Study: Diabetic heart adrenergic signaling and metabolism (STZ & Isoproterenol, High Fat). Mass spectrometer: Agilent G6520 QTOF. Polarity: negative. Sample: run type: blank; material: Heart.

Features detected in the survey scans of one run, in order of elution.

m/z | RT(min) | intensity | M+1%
912.424 | 10.57 | 2.3e3 | -
904.491 | 10.57 | 1.6e3 | -
382.706 | 10.59 | 3.2e3 | -
388.697 | 10.61 | 3.9e3 | -
269.967 | 10.61 | 2.6e3 | -
797.522 | 10.62 | 2.1e3 | -
314.969 | 10.62 | 1.7e3 | -
590.550 | 10.64 | 1.5e3 | -
855.470 | 10.64 | 1.5e3 | -
878.493 | 10.66 | 1.9e3 | -
880.487 | 10.66 | 1.6e3 | 51
539.230 | 10.67 | 3.1e3 | 36
795.523 | 10.69 | 4.8e3 | -
902.492 | 10.69 | 1.7e3 | -
212.828 | 10.71 | 5.7e3 | -
854.467 | 10.71 | 2.6e3 | -
134.895 | 10.71 | 1.9e3 | -
822.531 | 10.72 | 2.6e3 | 43
844.539 | 10.74 | 5.6e3 | 52
288.973 | 10.74 | 2.2e3 | -
853.476 | 10.74 | 1.7e3 | -
613.337 | 10.74 | 1.5e3 | -
226.953 | 10.76 | 1.7e3 | -
820.536 | 10.77 | 5.7e3 | 51
168.068 | 10.77 | 5.3e3 | -
368.978 | 10.77 | 2.5e3 | -
222.002 | 10.77 | 2.4e3 | -
666.333 | 10.79 | 3.1e3 | 38
595.299 | 10.79 | 2.1e3 | -
298.976 | 10.79 | 2.0e3 | -
541.245 | 10.82 | 3.6e3 | 31
424.695 | 10.86 | 1.6e3 | -
250.822 | 10.87 | 4.9e3 | -
550.619 | 10.87 | 3.6e3 | -
316.940 | 10.87 | 3.5e3 | -
248.826 | 10.87 | 3.3e3 | -
548.620 | 10.87 | 3.3e3 | -
608.575 | 10.87 | 2.7e3 | -
492.660 | 10.87 | 2.6e3 | -
606.577 | 10.87 | 2.5e3 | -
432.707 | 10.87 | 2.5e3 | -
252.820 | 10.87 | 2.4e3 | -
428.951 | 10.87 | 2.4e3 | -
218.092 | 10.87 | 2.3e3 | -
318.939 | 10.87 | 2.3e3 | -
544.604 | 10.87 | 2.2e3 | -
374.749 | 10.87 | 1.9e3 | -
143.044 | 10.87 | 1.9e3 | -
434.703 | 10.87 | 1.8e3 | -
602.565 | 10.87 | 1.7e3 | -
494.657 | 10.87 | 1.5e3 | -
316.793 | 10.89 | 5.5e3 | -
103.034 | 10.89 | 4.5e3 | -
314.796 | 10.89 | 3.5e3 | -
286.868 | 10.89 | 2.9e3 | -
284.869 | 10.89 | 2.8e3 | -
260.833 | 10.89 | 2.7e3 | -
318.790 | 10.89 | 2.2e3 | -
474.694 | 10.89 | 2.1e3 | -
266.904 | 10.89 | 2.1e3 | -
376.747 | 10.89 | 1.6e3 | -
430.947 | 10.89 | 1.6e3 | -
144.959 | 10.90 | 6.4e3 | -
392.974 | 10.90 | 6.3e3 | -
166.940 | 10.90 | 5.5e3 | -
282.963 | 10.90 | 5.2e3 | -
215.043 | 10.90 | 5.0e3 | -
198.882 | 10.90 | 4.5e3 | -
181.040 | 10.90 | 4.2e3 | -
447.028 | 10.90 | 4.0e3 | -
848.574 | 10.90 | 3.8e3 | 46
422.903 | 10.90 | 3.8e3 | -
476.957 | 10.90 | 3.7e3 | -
312.889 | 10.90 | 3.2e3 | -
302.947 | 10.90 | 3.1e3 | -
422.754 | 10.90 | 3.0e3 | -
372.990 | 10.90 | 2.7e3 | -
340.919 | 10.90 | 2.6e3 | -
394.972 | 10.90 | 2.4e3 | -
265.921 | 10.90 | 2.2e3 | -
420.758 | 10.90 | 2.1e3 | -
370.848 | 10.90 | 2.0e3 | -
287.045 | 10.90 | 1.8e3 | -
296.830 | 10.90 | 1.8e3 | -
390.833 | 10.90 | 1.7e3 | -
297.995 | 10.90 | 1.7e3 | -
278.950 | 10.90 | 1.6e3 | -
267.918 | 10.90 | 1.6e3 | -
534.911 | 10.90 | 1.5e3 | -
196.996 | 10.90 | 1.5e3 | -
305.008 | 10.92 | 5.9e3 | -
216.045 | 10.92 | 5.0e3 | -
306.989 | 10.92 | 4.5e3 | -
332.874 | 10.92 | 3.9e3 | -
284.982 | 10.92 | 3.8e3 | -
210.944 | 10.92 | 3.7e3 | -
386.927 | 10.92 | 3.5e3 | -
366.944 | 10.92 | 3.1e3 | -
283.024 | 10.92 | 2.9e3 | -
319.976 | 10.92 | 2.6e3 | -
364.797 | 10.92 | 2.6e3 | -
362.801 | 10.92 | 2.4e3 | -
242.975 | 10.92 | 2.4e3 | -
462.745 | 10.92 | 2.3e3 | -
374.028 | 10.92 | 2.2e3 | -
634.674 | 10.92 | 2.2e3 | -
526.718 | 10.92 | 2.2e3 | -
417.018 | 10.92 | 2.1e3 | -
298.827 | 10.92 | 2.1e3 | -
498.937 | 10.92 | 2.1e3 | -
352.047 | 10.92 | 1.9e3 | -
209.962 | 10.92 | 1.9e3 | -
157.003 | 10.92 | 1.8e3 | -
388.923 | 10.92 | 1.6e3 | -
214.944 | 10.94 | 6.0e3 | -
207.965 | 10.94 | 4.9e3 | -
314.909 | 10.94 | 4.9e3 | -
262.019 | 10.94 | 4.9e3 | -
168.999 | 10.94 | 4.7e3 | -
380.879 | 10.94 | 4.3e3 | -
284.000 | 10.94 | 3.3e3 | -
350.953 | 10.94 | 3.1e3 | -
388.988 | 10.94 | 2.9e3 | -
356.999 | 10.94 | 2.9e3 | -
874.595 | 10.94 | 2.9e3 | 62
468.764 | 10.94 | 2.9e3 | -
250.956 | 10.94 | 2.7e3 | -
412.949 | 10.94 | 2.7e3 | -
438.835 | 10.94 | 2.6e3 | -
276.914 | 10.94 | 2.6e3 | -
898.588 | 10.94 | 2.5e3 | 58
404.789 | 10.94 | 2.3e3 | -
576.722 | 10.94 | 2.2e3 | -
72.988 | 10.94 | 2.1e3 | -
402.794 | 10.94 | 2.0e3 | -
252.943 | 10.94 | 1.7e3 | -
682.678 | 10.94 | 1.7e3 | -
371.884 | 10.94 | 1.6e3 | -
322.921 | 10.95 | 6.0e3 | -
298.960 | 10.95 | 4.6e3 | -
428.883 | 10.95 | 3.8e3 | -
358.979 | 10.95 | 3.7e3 | -
130.057 | 10.95 | 3.5e3 | -
420.871 | 10.95 | 2.8e3 | -
486.839 | 10.95 | 2.5e3 | -
387.008 | 10.95 | 2.3e3 | -
592.800 | 10.95 | 2.1e3 | -
965.970 | 10.95 | 2.0e3 | -
200.051 | 10.95 | 2.0e3 | -
358.904 | 10.95 | 1.8e3 | -
510.752 | 10.95 | 1.8e3 | -
492.883 | 10.95 | 1.8e3 | -
276.978 | 10.95 | 1.8e3 | -
356.917 | 10.95 | 1.8e3 | -
382.877 | 10.95 | 1.7e3 | -
680.687 | 10.95 | 1.7e3 | -
411.877 | 10.95 | 1.6e3 | -
231.056 | 10.97 | 6.3e3 | -
279.049 | 10.97 | 4.3e3 | -
622.730 | 10.97 | 3.1e3 | -
380.961 | 10.97 | 2.9e3 | -
126.994 | 10.97 | 1.5e3 | -
477.845 | 10.97 | 1.5e3 | -
232.009 | 10.99 | 5.7e3 | -
210.027 | 10.99 | 5.5e3 | -
190.000 | 10.99 | 3.8e3 | -
353.920 | 10.99 | 2.8e3 | -
419.888 | 10.99 | 2.6e3 | -
247.960 | 10.99 | 2.6e3 | -
467.891 | 10.99 | 2.4e3 | -
459.879 | 10.99 | 2.3e3 | -
525.850 | 10.99 | 2.1e3 | -
631.809 | 10.99 | 2.0e3 | -
671.799 | 10.99 | 1.8e3 | -
565.836 | 10.99 | 1.8e3 | -
737.772 | 10.99 | 1.8e3 | -
222.924 | 11.00 | 4.4e3 | -
361.931 | 11.00 | 4.1e3 | -
295.960 | 11.00 | 3.5e3 | -
313.926 | 11.00 | 3.2e3 | -
401.920 | 11.00 | 2.5e3 | -
344.916 | 11.00 | 2.2e3 | -
679.813 | 11.00 | 1.8e3 | -
271.999 | 11.00 | 1.7e3 | -
613.841 | 11.00 | 1.7e3 | -
891.737 | 11.00 | 1.7e3 | -
492.802 | 11.00 | 1.6e3 | -
306.922 | 11.00 | 1.6e3 | -
785.771 | 11.00 | 1.5e3 | -
337.970 | 11.00 | 1.5e3 | -
314.008 | 11.00 | 1.5e3 | -
492.972 | 11.00 | 1.5e3 | -
410.970 | 11.02 | 4.7e3 | 15
450.960 | 11.02 | 2.4e3 | -
133.043 | 11.02 | 2.1e3 | -
573.851 | 11.02 | 2.0e3 | -
874.625 | 11.02 | 1.9e3 | -
368.960 | 11.04 | 5.6e3 | -
304.924 | 11.04 | 3.9e3 | -
118.962 | 11.04 | 2.7e3 | -
